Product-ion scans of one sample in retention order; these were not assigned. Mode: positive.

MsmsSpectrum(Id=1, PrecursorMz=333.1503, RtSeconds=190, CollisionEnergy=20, peaks=[(148.0772,300),(186.0919,999),(191.0814,281),(255.1127,410),(283.1075,302),(299.1375,295),(301.1175,496),(313.1179,399),(315.1346,482),(331.1286,318)])

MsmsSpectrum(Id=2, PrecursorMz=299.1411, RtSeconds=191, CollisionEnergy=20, peaks=[(114.0910,215),(255.1140,202),(299.1390,999)])

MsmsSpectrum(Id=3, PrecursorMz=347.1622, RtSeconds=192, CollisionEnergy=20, peaks=[(347.1258,999)])

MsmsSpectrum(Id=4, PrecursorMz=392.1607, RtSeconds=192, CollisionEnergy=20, peaks=[(372.1371,126),(374.1499,410),(376.2589,999),(377.2621,328),(390.1474,235),(392.1627,805)])

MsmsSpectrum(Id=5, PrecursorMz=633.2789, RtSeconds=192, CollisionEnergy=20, peaks=[(89.0595,164),(299.1404,999),(300.1431,187),(301.1172,379),(313.1546,170),(315.1811,164),(345.1452,468),(427.1502,147),(441.3245,143),(631.2444,930)])

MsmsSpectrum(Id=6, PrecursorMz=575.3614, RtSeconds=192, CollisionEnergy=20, peaks=[(315.1338,579),(381.3158,638),(382.3214,346),(399.3251,665),(504.3164,514),(522.3229,303),(575.3572,999)])

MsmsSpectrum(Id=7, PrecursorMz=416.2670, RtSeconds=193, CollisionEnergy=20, peaks=[(133.0867,717),(401.2395,999)])

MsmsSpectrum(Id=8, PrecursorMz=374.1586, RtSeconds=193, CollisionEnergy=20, peaks=[(89.0604,12),(101.0591,13),(230.0468,13),(231.0553,15),(243.0549,18),(356.1405,999),(357.1431,205),(357.2129,25),(358.1456,35)])

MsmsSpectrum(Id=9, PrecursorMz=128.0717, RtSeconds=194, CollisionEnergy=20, peaks=[(70.0649,999)])

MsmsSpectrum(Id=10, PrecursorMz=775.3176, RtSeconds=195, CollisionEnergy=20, peaks=[(89.0598,965),(103.0767,466),(133.0863,795),(191.1272,399),(313.1531,675),(333.1445,649),(773.3010,999),(775.3201,985)])

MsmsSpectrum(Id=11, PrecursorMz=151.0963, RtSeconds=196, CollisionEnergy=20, peaks=[(89.0596,999)])

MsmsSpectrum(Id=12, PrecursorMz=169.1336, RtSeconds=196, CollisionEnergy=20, peaks=[(79.0542,268),(81.0690,292),(89.0595,999),(95.0850,345),(123.0806,419),(151.0961,347)])

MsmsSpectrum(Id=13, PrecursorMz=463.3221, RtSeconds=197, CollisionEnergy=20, peaks=[(337.2512,278),(412.2861,787),(413.2900,245),(428.2809,356),(430.2942,999),(431.2971,301),(446.2915,793),(447.3015,387),(448.3050,751)])

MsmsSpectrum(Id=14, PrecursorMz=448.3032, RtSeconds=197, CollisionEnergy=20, peaks=[(412.2826,688),(430.2930,999),(448.3062,677)])

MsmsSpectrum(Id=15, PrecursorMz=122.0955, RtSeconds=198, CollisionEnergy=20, peaks=[(122.0962,999)])

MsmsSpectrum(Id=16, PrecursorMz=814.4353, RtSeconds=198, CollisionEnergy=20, peaks=[(89.0590,362),(103.0751,245),(133.0869,278),(147.1007,185),(299.1410,246),(315.1339,999),(316.1353,187),(814.4331,262)])

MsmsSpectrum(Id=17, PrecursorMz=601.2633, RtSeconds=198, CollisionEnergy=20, peaks=[(286.1286,35),(287.1368,98),(299.1388,131),(300.1443,74),(313.1545,999),(314.1579,250),(315.1613,40),(598.2811,100),(599.2812,241),(601.2663,51)])

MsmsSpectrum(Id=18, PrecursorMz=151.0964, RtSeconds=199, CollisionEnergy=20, peaks=[(89.0598,999)])

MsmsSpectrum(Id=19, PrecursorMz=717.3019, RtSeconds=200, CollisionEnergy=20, peaks=[(89.0600,270),(103.0753,228),(133.0876,164),(147.1004,94),(299.1410,136),(413.1715,95),(431.1822,999),(432.1840,283)])

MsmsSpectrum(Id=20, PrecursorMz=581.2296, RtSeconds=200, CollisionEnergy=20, peaks=[(283.1078,110),(286.1306,227),(295.1072,258),(297.1220,107),(299.1384,999),(300.1414,95),(522.2296,63),(537.2497,58),(566.2288,96),(579.2276,64)])

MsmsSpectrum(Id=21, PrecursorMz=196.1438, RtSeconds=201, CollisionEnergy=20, peaks=[(89.0598,419),(100.0757,999),(169.1348,538)])

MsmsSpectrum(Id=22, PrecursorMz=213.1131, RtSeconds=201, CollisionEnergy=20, peaks=[(89.0601,999)])

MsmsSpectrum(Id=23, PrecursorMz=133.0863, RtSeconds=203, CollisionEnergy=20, peaks=[(86.0965,999)])

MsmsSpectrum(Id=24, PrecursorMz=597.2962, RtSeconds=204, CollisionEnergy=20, peaks=[(286.1307,48),(287.1382,104),(295.1084,31),(299.1378,183),(300.1459,104),(313.1546,999),(314.1567,189),(407.3369,32),(464.2812,25),(595.2585,89)])

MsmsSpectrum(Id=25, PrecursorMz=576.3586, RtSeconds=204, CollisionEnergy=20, peaks=[(89.0600,350),(295.1061,321),(381.3150,630),(399.3255,999),(400.3276,348),(504.3148,891),(576.3582,510)])

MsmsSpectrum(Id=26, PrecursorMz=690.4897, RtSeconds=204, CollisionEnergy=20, peaks=[(89.0599,999),(103.0762,376),(133.0871,595),(177.1130,355),(374.1505,929),(375.1518,366)])

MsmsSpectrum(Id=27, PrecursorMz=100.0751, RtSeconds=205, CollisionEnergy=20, peaks=[(100.0757,999)])

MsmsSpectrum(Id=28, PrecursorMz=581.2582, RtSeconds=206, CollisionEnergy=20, peaks=[(253.0997,39),(283.1068,112),(286.1310,244),(295.1074,194),(296.1109,40),(297.1237,86),(299.1388,999),(300.1408,81),(537.2525,51),(566.2335,63)])

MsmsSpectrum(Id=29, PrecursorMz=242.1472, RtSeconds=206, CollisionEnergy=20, peaks=[(100.0753,999),(123.0818,722),(130.0861,336),(215.1385,721)])

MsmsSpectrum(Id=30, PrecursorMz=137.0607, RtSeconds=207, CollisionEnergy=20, peaks=[(79.0211,999)])

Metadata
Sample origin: Homo sapiens
Acquired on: Bruker Impact II QqTOF
Study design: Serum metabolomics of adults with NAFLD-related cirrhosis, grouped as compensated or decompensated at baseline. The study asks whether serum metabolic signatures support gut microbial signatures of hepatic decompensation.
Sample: clinical group: decompensated NAFLD-related cirrhosis; material: serum; method: HILIC; SeQuant ZIC-pHILIC Column; Bruker Impact II QqTOF; chromatography: HILIC; SeQuant ZIC-pHILIC Column
Project: Cirrhosis-related metabolomics study
